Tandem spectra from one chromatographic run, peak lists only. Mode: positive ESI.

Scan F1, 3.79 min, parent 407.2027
119.1274 ... 236
134.0938 ... 313
171.1083 ... 253
172.1056 ... 274
177.0592 ... 249
181.0412 ... 249
189.0422 ... 261
189.1160 ... 373
197.1576 ... 283
199.0876 ... 249
213.1216 ... 300
215.1270 ... 536
216.1329 ... 244
227.1214 ... 257
229.1168 ... 244
234.1572 ... 249
242.1391 ... 270
244.1260 ... 515
249.1679 ... 270
251.1238 ... 682
253.1247 ... 249
259.1503 ... 497
263.1885 ... 257
294.1306 ... 253
296.1216 ... 266
298.1124 ... 274
351.2230 ... 283
362.1667 ... 244
365.2451 ... 244
391.1721 ... 253
391.2292 ... 347
391.2646 ... 240
392.1065 ... 274
405.1926 ... 454
405.2470 ... 930
407.2017 ... 999

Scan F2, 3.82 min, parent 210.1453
93.0356 ... 192
93.0659 ... 211
103.0753 ... 40
105.0300 ... 124
107.0813 ... 195
116.0685 ... 171
135.0578 ... 186
135.0786 ... 226
135.1318 ... 177
137.0519 ... 25
145.1022 ... 186
149.0197 ... 171
149.0611 ... 124
151.1189 ... 174
164.1060 ... 161
165.0547 ... 136
167.0117 ... 186
169.1249 ... 214
175.0258 ... 149
180.0915 ... 118
181.0546 ... 180
181.0840 ... 248
181.1322 ... 164
189.0887 ... 214
191.1410 ... 168
193.1256 ... 292
195.1170 ... 136
200.0881 ... 214
210.1482 ... 999

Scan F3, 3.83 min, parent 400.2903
80.9471 ... 402
98.0738 ... 388
103.0740 ... 905
114.0896 ... 409
123.0406 ... 862
123.0759 ... 409
133.0852 ... 417
145.0881 ... 388
167.1046 ... 431
177.1202 ... 409
185.0485 ... 445
186.1345 ... 402
207.0538 ... 496
217.0955 ... 532
217.1570 ... 417
220.1169 ... 395
247.0513 ... 453
251.0661 ... 402
264.1201 ... 445
274.1092 ... 417
277.1460 ... 438
283.0981 ... 395
283.1895 ... 453
303.6918 ... 460
318.2137 ... 460
350.2328 ... 489
357.2881 ... 438
363.2187 ... 395
378.0832 ... 409
383.1793 ... 467
383.2143 ... 517
383.2649 ... 395
384.2641 ... 402
398.1965 ... 431
398.2510 ... 395
400.2902 ... 999

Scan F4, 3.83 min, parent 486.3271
87.0475 ... 353
95.0501 ... 505
104.0767 ... 487
111.0400 ... 390
120.0818 ... 481
125.0175 ... 475
129.0839 ... 439
137.0612 ... 457
137.1031 ... 451
141.0626 ... 347
148.1212 ... 432
149.0246 ... 360
149.0955 ... 432
157.1005 ... 360
163.0839 ... 384
167.0887 ... 360
173.1112 ... 402
181.0412 ... 347
209.0925 ... 536
249.0551 ... 390
253.0888 ... 396
263.1435 ... 402
269.1331 ... 518
270.0863 ... 353
307.1589 ... 475
325.2128 ... 360
332.1539 ... 372
382.1177 ... 378
386.6699 ... 384
423.2600 ... 372
447.2371 ... 402
459.2519 ... 500
465.7586 ... 384
483.3044 ... 390
484.2964 ... 487
486.3300 ... 999

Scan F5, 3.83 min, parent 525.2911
83.0477 ... 605
120.0818 ... 548
133.0990 ... 624
144.1128 ... 576
167.0733 ... 538
173.0745 ... 548
201.0791 ... 576
207.0652 ... 576
207.1253 ... 596
211.0893 ... 557
219.0624 ... 644
243.1208 ... 624
252.0759 ... 653
254.9816 ... 855
261.1801 ... 567
262.0804 ... 644
264.1990 ... 548
281.1271 ... 999
282.6901 ... 538
297.1659 ... 605
297.2653 ... 615
302.1003 ... 596
313.0786 ... 557
313.1524 ... 567
325.1267 ... 548
330.1896 ... 548
336.1985 ... 596
351.1784 ... 557
357.0890 ... 605
401.1409 ... 663
437.2419 ... 739
445.2509 ... 576
467.2785 ... 624
522.2574 ... 586
523.3065 ... 788
525.2899 ... 999

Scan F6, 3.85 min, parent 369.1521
85.0376 ... 214
93.0662 ... 207
102.0766 ... 204
115.0747 ... 207
117.0905 ... 233
119.0905 ... 201
143.0932 ... 211
143.1122 ... 204
175.1392 ... 373
181.0438 ... 191
189.1105 ... 191
190.9520 ... 201
191.0097 ... 220
213.0693 ... 217
215.0422 ... 191
225.1138 ... 306
233.1757 ... 198
234.1207 ... 198
236.1294 ... 204
237.1875 ... 191
243.1703 ... 204
253.1658 ... 201
260.0814 ... 230
279.1483 ... 230
289.1098 ... 195
294.2124 ... 207
306.1840 ... 198
308.2292 ... 207
327.1154 ... 204
348.1130 ... 271
352.2393 ... 198
353.0936 ... 354
357.1038 ... 243
358.1263 ... 278
367.2074 ... 409
369.1511 ... 999

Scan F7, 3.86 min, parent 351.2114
74.9752 ... 109
99.0427 ... 94
99.0784 ... 94
101.0609 ... 120
103.0510 ... 103
107.0812 ... 134
159.0198 ... 117
175.1046 ... 113
178.0791 ... 92
188.0731 ... 99
194.0382 ... 103
195.9536 ... 107
205.1160 ... 111
219.1387 ... 118
223.1057 ... 90
238.1805 ... 94
241.1966 ... 90
245.1394 ... 109
252.0947 ... 99
253.0614 ... 95
255.1211 ... 99
265.0849 ... 99
273.1822 ... 95
291.0837 ... 103
301.2162 ... 134
302.2833 ... 94
305.1793 ... 105
313.1417 ... 126
317.0975 ... 92
327.1513 ... 105
332.2298 ... 101
335.2112 ... 95
345.0880 ... 95
349.1427 ... 95
349.1864 ... 130
351.2103 ... 999

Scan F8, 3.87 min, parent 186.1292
89.0412 ... 97
99.0617 ... 72
105.0767 ... 105
107.0877 ... 117
109.0981 ... 98
116.0019 ... 72
117.0792 ... 90
123.0712 ... 87
123.1153 ... 62
127.0963 ... 85
129.0839 ... 93
139.0720 ... 83
140.8523 ... 78
143.0668 ... 53
143.9980 ... 93
145.1039 ... 257
146.1024 ... 83
147.0892 ... 87
148.1302 ... 65
152.0780 ... 155
153.0479 ... 72
162.0039 ... 73
163.1134 ... 999
163.1369 ... 72
164.0064 ... 67
164.1104 ... 93
164.1171 ... 82
165.1156 ... 72
167.1047 ... 83
169.1271 ... 20
174.0825 ... 95
181.1275 ... 85
182.9583 ... 103
186.1305 ... 240

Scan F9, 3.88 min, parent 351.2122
83.0076 ... 109
83.0493 ... 129
103.0726 ... 127
133.0987 ... 121
146.0616 ... 111
147.1158 ... 137
159.1198 ... 125
173.0981 ... 135
173.1213 ... 111
175.1043 ... 107
179.8152 ... 123
183.1116 ... 107
185.0914 ... 115
187.1015 ... 117
195.0971 ... 115
201.0251 ... 168
235.1617 ... 125
251.1703 ... 144
255.0858 ... 111
265.1136 ... 125
267.1177 ... 144
271.2041 ... 168
273.0930 ... 109
275.1622 ... 137
277.0990 ... 127
292.1322 ... 107
295.2289 ... 105
318.3407 ... 119
321.8581 ... 129
327.0501 ... 146
340.6923 ... 135
340.7253 ... 103
346.1888 ... 113
348.7270 ... 129
349.1972 ... 166
351.2115 ... 999

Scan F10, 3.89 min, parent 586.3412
88.0405 ... 228
107.0996 ... 247
109.1034 ... 251
123.1197 ... 220
125.0996 ... 239
131.0723 ... 311
155.0653 ... 239
173.0759 ... 384
181.1078 ... 266
198.0571 ... 254
203.1050 ... 296
217.1083 ... 372
236.1078 ... 220
239.1322 ... 315
248.0925 ... 232
258.0726 ... 235
274.1388 ... 300
305.1463 ... 270
307.1688 ... 235
308.0963 ... 270
334.0835 ... 281
335.1825 ... 254
355.0964 ... 232
368.0537 ... 239
391.2130 ... 232
412.1638 ... 262
415.1943 ... 357
422.1190 ... 266
455.2511 ... 235
481.2664 ... 224
498.2543 ... 247
535.3223 ... 281
554.1403 ... 262
583.1777 ... 254
584.2343 ... 224
586.3409 ... 999

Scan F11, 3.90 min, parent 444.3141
81.0346 ... 249
103.0791 ... 264
121.0376 ... 260
123.0514 ... 234
123.1219 ... 219
130.0660 ... 230
131.1111 ... 230
133.0947 ... 215
145.0974 ... 230
165.1387 ... 256
175.1368 ... 264
189.1923 ... 222
197.1111 ... 226
213.1114 ... 350
215.1430 ... 222
227.1249 ... 283
228.1276 ... 230
241.1068 ... 275
247.0979 ... 219
258.0918 ... 230
258.1493 ... 238
269.0479 ... 222
285.1796 ... 256
316.9980 ... 268
343.0890 ... 238
355.1901 ... 226
382.0199 ... 245
387.2464 ... 241
401.0128 ... 219
401.1772 ... 283
409.2581 ... 222
419.1143 ... 219
426.2541 ... 275
427.2775 ... 238
442.2250 ... 219
444.3104 ... 999

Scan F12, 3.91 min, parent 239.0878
95.0810 ... 81
107.0935 ... 116
108.9986 ... 98
113.0959 ... 130
123.1199 ... 94
125.0952 ... 71
137.0541 ... 83
141.0507 ... 126
142.0819 ... 68
149.0585 ... 133
164.0779 ... 113
167.0655 ... 96
179.0991 ... 98
183.0635 ... 94
185.0808 ... 137
188.0731 ... 53
188.8918 ... 51
193.1586 ... 156
195.1335 ... 68
196.9789 ... 141
198.1524 ... 120
199.0237 ... 71
218.1070 ... 83
237.1109 ... 94
239.0880 ... 999

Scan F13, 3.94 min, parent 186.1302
79.0234 ... 207
84.9614 ... 146
85.0669 ... 151
89.0264 ... 175
91.9497 ... 125
98.0561 ... 229
101.0410 ... 138
116.0578 ... 117
123.1199 ... 183
125.0619 ... 135
127.0932 ... 189
128.0248 ... 183
129.0977 ... 202
132.9591 ... 120
133.0966 ... 128
139.1155 ... 159
140.0257 ... 151
141.0909 ... 175
141.1216 ... 186
145.1032 ... 460
145.8601 ... 194
146.1027 ... 135
157.1203 ... 117
157.1801 ... 183
158.1436 ... 130
162.0017 ... 157
163.1148 ... 999
164.1148 ... 189
165.1134 ... 149
167.1092 ... 151
168.1052 ... 149
169.0809 ... 138
175.0757 ... 167
181.1251 ... 462
182.1261 ... 146
186.1302 ... 473

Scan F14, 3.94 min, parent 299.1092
90.0647 ... 132
103.0754 ... 138
116.0792 ... 102
119.0812 ... 132
121.0378 ... 119
121.1034 ... 142
129.0864 ... 104
140.1362 ... 127
147.1002 ... 216
148.0820 ... 102
148.1014 ... 119
149.1338 ... 110
183.0958 ... 134
184.1652 ... 134
191.1276 ... 115
194.0826 ... 110
195.1058 ... 112
199.1163 ... 131
205.1075 ... 106
208.0962 ... 134
210.1689 ... 119
216.0802 ... 119
225.0727 ... 136
239.0799 ... 117
239.2678 ... 104
257.2657 ... 110
263.1465 ... 117
263.1788 ... 136
268.1490 ... 150
271.0913 ... 108
272.1581 ... 115
278.1097 ... 102
283.1793 ... 117
293.0542 ... 142
297.1733 ... 104
299.1100 ... 999

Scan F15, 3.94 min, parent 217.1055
111.0454 ... 288
155.0120 ... 209
155.0716 ... 807
156.0731 ... 169
173.0841 ... 632
173.1048 ... 299
175.1151 ... 327
175.9395 ... 90
176.0186 ... 141
181.1615 ... 265
188.1468 ... 305
191.1224 ... 339
192.0965 ... 152
203.0543 ... 277
217.1039 ... 999

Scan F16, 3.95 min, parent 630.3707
94.0333 ... 280
111.0651 ... 267
133.0829 ... 495
137.0518 ... 307
155.0711 ... 964
163.0356 ... 276
167.0733 ... 267
169.0809 ... 350
171.0641 ... 315
173.0773 ... 442
188.0486 ... 280
188.1222 ... 329
191.0632 ... 451
199.0899 ... 495
203.0684 ... 259
210.0815 ... 342
213.0548 ... 280
213.1245 ... 289
217.1155 ... 263
222.1032 ... 311
247.0918 ... 276
261.1324 ... 285
288.1372 ... 294
305.1573 ... 267
310.0608 ... 311
379.2396 ... 285
417.1501 ... 320
454.6538 ... 329
474.6986 ... 329
530.2989 ... 263
533.1685 ... 368
597.9364 ... 276
610.2683 ... 294
613.3354 ... 714
630.3682 ... 337
630.3741 ... 999

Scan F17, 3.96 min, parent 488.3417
103.0712 ... 158
113.0642 ... 187
114.0938 ... 171
123.1155 ... 158
133.0668 ... 153
133.1005 ... 177
147.1052 ... 270
158.1086 ... 155
163.1092 ... 220
175.0415 ... 163
177.1280 ... 190
187.0876 ... 185
190.0493 ... 150
207.0922 ... 150
209.1384 ... 158
221.1533 ... 185
234.1116 ... 169
245.1378 ... 179
250.1951 ... 169
253.1690 ... 161
265.1302 ... 169
267.1604 ... 195
288.1035 ... 158
293.1631 ... 204
298.1982 ... 169
299.0913 ... 193
345.1360 ... 153
395.2263 ... 158
441.4751 ... 193
450.4798 ... 179
471.3127 ... 193
473.3915 ... 198
475.0105 ... 185
486.1447 ... 158
486.1797 ... 238
488.3371 ... 999

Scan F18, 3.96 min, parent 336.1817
89.0639 ... 246
94.8931 ... 263
103.0905 ... 241
107.0709 ... 250
120.0785 ... 999
125.0919 ... 377
163.1053 ... 322
166.0830 ... 864
173.0798 ... 292
174.0986 ... 241
176.0687 ... 432
181.0305 ... 254
193.1283 ... 280
219.1358 ... 263
219.1709 ... 313
225.1204 ... 241
240.2004 ... 246
243.1579 ... 241
245.1458 ... 246
254.2360 ... 322
256.8195 ... 258
258.1145 ... 343
260.8459 ... 288
272.0302 ... 284
272.1664 ... 754
273.1592 ... 254
278.1395 ... 309
290.1799 ... 394
290.2342 ... 309
291.1783 ... 352
297.2035 ... 352
300.1512 ... 309
315.1536 ... 292
318.1689 ... 787
321.1280 ... 258
336.1853 ... 474

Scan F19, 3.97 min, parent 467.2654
100.9910 ... 559
127.1065 ... 567
131.1066 ... 582
139.0478 ... 999
145.1024 ... 433
155.0714 ... 440
158.0961 ... 685
167.0784 ... 480
179.0620 ... 606
200.0346 ... 456
209.1212 ... 440
235.0524 ... 464
239.0977 ... 440
241.1441 ... 582
251.1298 ... 464
265.1497 ... 504
273.0081 ... 433
281.0346 ... 440
293.1972 ... 456
301.1370 ... 425
307.1518 ... 456
309.0884 ... 449
313.1734 ... 488
323.1832 ... 504
336.1930 ... 433
362.1213 ... 472
369.1992 ... 472
385.0999 ... 504
392.1223 ... 575
405.2001 ... 464
433.2189 ... 440
447.2664 ... 653
449.3035 ... 511
450.2478 ... 550
455.7141 ... 464
465.2630 ... 960

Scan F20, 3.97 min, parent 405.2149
95.0500 ... 205
111.0881 ... 208
120.0774 ... 199
125.1108 ... 165
137.0611 ... 193
149.0270 ... 178
153.1244 ... 190
168.1068 ... 190
192.0910 ... 184
197.7749 ... 196
199.0882 ... 178
205.0790 ... 171
213.1099 ... 999
215.1083 ... 184
216.0364 ... 171
217.1386 ... 205
227.1286 ... 346
229.0266 ... 180
231.1207 ... 710
232.1297 ... 205
239.1110 ... 190
242.1175 ... 165
270.1580 ... 169
280.1489 ... 313
297.1075 ... 171
302.2246 ... 178
303.2310 ... 180
334.0113 ... 199
343.2330 ... 171
369.1922 ... 310
385.2599 ... 196
387.1952 ... 277
388.1977 ... 286
394.3258 ... 184
403.1858 ... 238
403.2269 ... 638

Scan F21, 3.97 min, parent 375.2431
93.0643 ... 189
104.0990 ... 212
110.1035 ... 209
111.1237 ... 219
115.9743 ... 193
120.0774 ... 216
121.0793 ... 189
121.0990 ... 279
125.0975 ... 349
125.1264 ... 232
137.0844 ... 186
143.0718 ... 189
145.0402 ... 199
147.0798 ... 206
153.0826 ... 212
189.1707 ... 196
198.1917 ... 202
209.1269 ... 232
215.1404 ... 196
217.1101 ... 216
221.1089 ... 199
224.1908 ... 189
232.0660 ... 196
232.1236 ... 206
242.1639 ... 262
242.2098 ... 999
242.2691 ... 216
243.2177 ... 515
252.1957 ... 266
297.1555 ... 269
303.1515 ... 236
321.1957 ... 219
331.1039 ... 199
332.2299 ... 249
339.1536 ... 226
340.1657 ... 189

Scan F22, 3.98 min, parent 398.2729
87.0455 ... 82
89.0544 ... 99
96.8922 ... 88
103.0765 ... 521
103.0994 ... 106
125.0980 ... 98
129.0828 ... 102
137.0890 ... 92
147.1026 ... 258
157.0828 ... 98
170.1214 ... 92
191.1135 ... 94
191.1315 ... 122
195.1048 ... 96
205.1632 ... 92
207.1393 ... 85
208.0989 ... 98
209.1095 ... 81
218.1128 ... 98
220.0960 ... 92
241.1995 ... 91
252.1166 ... 130
281.0544 ... 105
283.1512 ... 143
295.1404 ... 98
297.2013 ... 82
298.1945 ... 81
299.1702 ... 82
307.1202 ... 108
337.1221 ... 86
346.0911 ... 96
356.8669 ... 92
358.1072 ... 82
381.2503 ... 94
396.2359 ... 143
398.2718 ... 999

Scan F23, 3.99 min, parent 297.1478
111.0964 ... 421
124.1144 ... 284
125.0930 ... 284
129.0924 ... 284
133.0667 ... 358
139.0464 ... 264
139.0979 ... 269
152.1002 ... 294
156.0779 ... 274
167.0731 ... 318
167.1040 ... 264
171.1055 ... 323
179.0671 ... 264
186.0632 ... 382
191.0837 ... 509
193.0757 ... 289
195.0834 ... 382
199.0733 ... 426
203.1646 ... 309
210.1128 ... 309
211.0730 ... 269
213.0924 ... 264
221.1442 ... 264
221.2270 ... 328
237.0898 ... 500
237.1435 ... 328
244.0699 ... 328
247.0885 ... 338
260.2136 ... 304
266.1247 ... 264
269.1622 ... 323
271.1193 ... 397
279.1374 ... 387
280.1242 ... 362
281.1644 ... 318
297.1440 ... 999

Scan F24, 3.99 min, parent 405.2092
97.0997 ... 94
110.0575 ... 80
113.0620 ... 77
123.1088 ... 77
125.0618 ... 87
129.0524 ... 99
143.0646 ... 180
143.1026 ... 100
161.0995 ... 71
163.0685 ... 77
171.0977 ... 120
176.1055 ... 72
184.0788 ... 73
195.0834 ... 75
199.0911 ... 78
213.1105 ... 138
217.1048 ... 131
219.1062 ... 81
227.1262 ... 269
231.1266 ... 114
245.0803 ... 81
245.1317 ... 234
264.1205 ... 78
270.7659 ... 81
319.1821 ... 124
321.0886 ... 77
343.6859 ... 73
368.2332 ... 78
381.3055 ... 77
386.1614 ... 80
387.1933 ... 140
387.2169 ... 170
388.2040 ... 72
403.1721 ... 86
403.2288 ... 999
403.2973 ... 157

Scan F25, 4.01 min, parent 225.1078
87.0233 ... 124
95.0807 ... 111
100.9231 ... 120
109.1045 ... 79
110.1014 ... 111
128.0653 ... 90
131.0839 ... 86
133.0622 ... 120
150.0017 ... 104
160.9609 ... 109
161.1425 ... 65
162.0143 ... 55
163.0712 ... 12
165.0878 ... 106
167.0655 ... 71
167.1401 ... 85
179.1551 ... 104
181.0599 ... 132
191.0701 ... 79
191.1031 ... 97
191.1334 ... 99
191.1581 ... 104
194.8310 ... 90
206.0708 ... 127
207.1052 ... 101
207.1437 ... 215
209.1068 ... 99
209.1327 ... 90
209.2218 ... 41
212.0868 ... 39
223.2096 ... 65
225.1070 ... 999

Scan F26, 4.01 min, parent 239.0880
81.0633 ... 207
95.0868 ... 161
97.0665 ... 228
106.0367 ... 253
109.0983 ... 161
110.1202 ... 232
113.0557 ... 232
123.0824 ... 243
127.0774 ... 228
140.8313 ... 264
158.1011 ... 200
163.0704 ... 357
174.0435 ... 178
192.0689 ... 239
195.0863 ... 82
200.0824 ... 232
205.1245 ... 103
205.1957 ... 157
221.1089 ... 146
221.1562 ... 136
224.0718 ... 86
239.0857 ... 999

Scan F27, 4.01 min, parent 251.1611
77.0357 ... 164
89.1014 ... 235
95.0636 ... 28
120.0790 ... 195
123.0780 ... 238
128.0293 ... 103
143.1313 ... 167
147.1160 ... 128
155.0392 ... 128
166.0880 ... 167
169.0990 ... 206
170.0478 ... 181
175.1309 ... 146
177.0169 ... 149
177.1016 ... 181
187.0576 ... 206
191.0701 ... 121
203.1364 ... 192
205.1416 ... 128
215.0879 ... 39
229.0837 ... 82
231.0285 ... 96
233.1271 ... 139
234.0872 ... 146
238.1192 ... 124
239.0588 ... 185
242.1113 ... 238
251.1594 ... 999

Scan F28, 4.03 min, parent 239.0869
83.0821 ... 865
109.0236 ... 646
123.1155 ... 780
130.0458 ... 305
131.9776 ... 402
142.1247 ... 658
175.8288 ... 329
176.1611 ... 195
195.0852 ... 756
199.0658 ... 426
204.8712 ... 317
210.0104 ... 512
215.1054 ... 999
216.0481 ... 561
221.0794 ... 658
221.1178 ... 548
231.1071 ... 622
236.8326 ... 670

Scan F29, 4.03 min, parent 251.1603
101.0909 ... 109
110.1181 ... 123
115.9593 ... 83
119.0883 ... 77
123.1287 ... 91
128.0901 ... 85
132.0826 ... 105
140.1457 ... 79
145.0160 ... 87
150.0845 ... 123
150.8233 ... 38
151.1115 ... 89
153.0432 ... 109
169.1197 ... 105
170.0438 ... 65
176.9535 ... 75
179.0992 ... 109
183.1066 ... 117
187.0387 ... 127
191.1389 ... 121
192.1020 ... 61
200.1077 ... 125
201.0847 ... 115
205.0505 ... 119
205.0818 ... 81
209.0378 ... 109
210.1068 ... 129
213.0461 ... 93
219.0446 ... 107
227.1228 ... 75
233.1484 ... 57
239.0557 ... 79
243.0278 ... 59
245.0743 ... 107
251.1623 ... 999

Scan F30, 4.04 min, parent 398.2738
99.0447 ... 587
101.0250 ... 389
102.0907 ... 458
103.0742 ... 999
121.0706 ... 366
125.0909 ... 374
135.8652 ... 480
141.0956 ... 442
191.0949 ... 519
197.1241 ... 381
207.0680 ... 587
225.0876 ... 381
236.1264 ... 389
239.1315 ... 397
240.1327 ... 381
246.1304 ... 397
269.1591 ... 488
279.0686 ... 427
298.1501 ... 595
317.2569 ... 374
319.0936 ... 496
326.1813 ... 381
339.1944 ... 381
343.1889 ... 442
345.6829 ... 473
346.2005 ... 503
347.1962 ... 519
348.1784 ... 412
357.1377 ... 496
359.1052 ... 541
360.2286 ... 465
379.2629 ... 366
380.2003 ... 404
396.1622 ... 534
396.2150 ... 488
398.2710 ... 930

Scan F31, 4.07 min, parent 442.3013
89.0607 ... 51
103.0766 ... 529
104.0787 ... 50
117.0944 ... 85
131.1088 ... 40
133.0823 ... 47
138.0893 ... 40
143.1098 ... 52
147.1015 ... 136
147.1286 ... 40
148.1183 ... 44
177.1112 ... 43
184.1193 ... 44
203.0315 ... 46
209.1355 ... 55
210.1140 ... 48
211.1382 ... 45
223.0819 ... 40
235.1538 ... 74
239.1140 ... 39
247.1792 ... 39
270.1383 ... 43
274.1489 ... 39
281.1945 ... 41
285.1317 ... 40
329.2003 ... 41
341.2263 ... 50
346.1115 ... 41
370.0972 ... 41
383.1806 ... 44
420.1856 ... 49
420.7400 ... 46
425.2324 ... 54
440.2436 ... 62
440.2846 ... 49
442.2992 ... 999

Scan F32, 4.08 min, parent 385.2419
89.0589 ... 530
91.0521 ... 327
93.0758 ... 294
101.0469 ... 284
103.0753 ... 705
111.8983 ... 298
131.0747 ... 360
133.0848 ... 810
134.0862 ... 322
147.1005 ... 999
149.1046 ... 322
153.0579 ... 327
160.1347 ... 327
172.1290 ... 331
177.1122 ... 294
185.1205 ... 317
186.1126 ... 279
188.1167 ... 294
206.1193 ... 275
215.0819 ... 303
216.0685 ... 322
227.1860 ... 336
233.1210 ... 488
275.2296 ... 279
277.0927 ... 312
281.1478 ... 308
282.2408 ... 478
284.2571 ... 440
293.1834 ... 336
307.0820 ... 289
363.7155 ... 303
365.2284 ... 294
368.9355 ... 312
369.2067 ... 289
383.1556 ... 312
385.2375 ... 719

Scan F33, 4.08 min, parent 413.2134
110.1201 ... 83
125.0330 ... 87
125.0685 ... 95
143.1026 ... 103
144.0697 ... 97
151.0674 ... 93
161.0314 ... 87
165.0571 ... 119
167.0603 ... 80
185.1511 ... 82
189.1045 ... 83
195.1362 ... 92
200.0936 ... 82
205.0960 ... 92
209.1492 ... 96
232.1023 ... 97
239.0925 ... 96
242.1359 ... 89
255.0956 ... 120
263.1754 ... 83
268.0936 ... 82
286.1127 ... 93
296.1385 ... 86
312.1258 ... 130
321.1777 ... 82
357.2389 ... 96
365.1841 ... 86
379.2733 ... 93
394.1678 ... 90
394.6613 ... 97
395.2143 ... 112
395.2574 ... 148
397.2247 ... 138
411.1398 ... 107
411.2021 ... 347
413.2155 ... 999

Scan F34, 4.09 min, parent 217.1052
101.0569 ... 275
111.0420 ... 191
113.1022 ... 266
117.0406 ... 196
125.1019 ... 166
127.9888 ... 108
129.0592 ... 333
129.1112 ... 42
133.0610 ... 429
139.0717 ... 266
151.9753 ... 258
155.0678 ... 445
157.0704 ... 212
170.8872 ... 287
173.0780 ... 254
187.9886 ... 75
195.0280 ... 287
198.0013 ... 183
198.8358 ... 183
199.0914 ... 233
200.0261 ... 237
202.8956 ... 87
203.0882 ... 254
206.0650 ... 250
217.1042 ... 999

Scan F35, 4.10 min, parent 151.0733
101.0850 ... 344
107.0863 ... 810
108.0916 ... 277
128.0204 ... 270
131.9982 ... 135
137.0473 ... 324
140.0540 ... 439
142.1248 ... 162
143.0315 ... 331
145.0738 ... 580
149.0635 ... 466
151.0746 ... 999

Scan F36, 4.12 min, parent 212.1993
84.9654 ... 44
95.0818 ... 51
107.0874 ... 22
118.1595 ... 20
127.0237 ... 22
135.1363 ... 32
137.0542 ... 37
144.0937 ... 27
152.0881 ... 20
152.9547 ... 25
155.1410 ... 83
165.0240 ... 26
165.0828 ... 26
167.1015 ... 23
168.1594 ... 18
175.1415 ... 27
176.1500 ... 26
177.0937 ... 24
180.0903 ... 26
183.1362 ... 32
189.9946 ... 24
192.0938 ... 39
195.1326 ... 47
198.1246 ... 27
200.0993 ... 34
202.1008 ... 22
212.2009 ... 999

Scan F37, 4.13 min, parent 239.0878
85.0963 ... 298
95.0830 ... 256
101.0170 ... 189
109.0664 ... 201
109.1066 ... 122
121.0618 ... 50
129.0232 ... 290
132.0438 ... 327
143.0267 ... 248
143.0480 ... 201
145.0594 ... 227
171.0225 ... 252
182.0939 ... 189
191.1059 ... 281
191.8459 ... 143
193.0344 ... 118
203.1308 ... 298
206.9136 ... 109
209.1011 ... 214
216.0569 ... 667
217.0896 ... 134
220.0874 ... 306
220.1729 ... 180
221.1182 ... 176
222.1507 ... 197
223.1355 ... 206
230.0807 ... 172
230.1109 ... 218
239.0884 ... 999

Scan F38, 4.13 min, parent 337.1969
85.0413 ... 150
119.0276 ... 171
121.0618 ... 171
123.0427 ... 142
126.0492 ... 297
129.0458 ... 153
135.0370 ... 155
136.0692 ... 142
138.1291 ... 182
150.0723 ... 145
153.0900 ... 303
167.0784 ... 163
176.0714 ... 155
185.0701 ... 147
193.1339 ... 198
202.2591 ... 190
211.1499 ... 163
212.1965 ... 217
217.0837 ... 147
223.1333 ... 142
234.1754 ... 252
234.2059 ... 179
235.1896 ... 155
246.2177 ... 198
249.1460 ... 155
251.1078 ... 204
260.1850 ... 150
266.1217 ... 150
279.2397 ... 528
280.2483 ... 204
281.1380 ... 153
297.2241 ... 147
305.0651 ... 196
316.1178 ... 171
335.1741 ... 153
337.1969 ... 999

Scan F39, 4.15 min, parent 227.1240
83.0511 ... 388
108.0831 ... 428
121.1032 ... 485
137.0936 ... 377
141.0860 ... 234
145.9272 ... 263
150.0989 ... 285
167.1476 ... 183
169.0807 ... 183
175.1097 ... 74
181.0811 ... 223
187.0901 ... 308
187.1499 ... 411
191.1414 ... 251
192.0825 ... 331
198.9450 ... 257
199.1132 ... 291
201.1662 ... 285
201.2085 ... 63
204.1054 ... 422
205.1357 ... 371
206.1048 ... 360
209.0606 ... 268
210.1456 ... 234
215.0206 ... 251
223.1589 ... 63
227.1241 ... 999

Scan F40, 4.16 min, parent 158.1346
114.0937 ... 288
117.0083 ... 339
126.0463 ... 643
129.0930 ... 610
130.9722 ... 533
158.1318 ... 999

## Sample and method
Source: Homo sapiens
MS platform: maXis
Study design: Forensic study of skin chemistry from swabs of volunteers' hands (fingers and palm) and of their personal objects such as phones, keys and wallets. Samples come from many healthy volunteers, analysed by LC-MS/MS.
Sample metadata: material: skin swab, index finger; extract: ethanol-water (1:1); method: C18 reverse phase, ESI positive, maXis Impact HD; clinical group: healthy
Project: Forensic study, swabs of hands and objects, 80 volunteers.
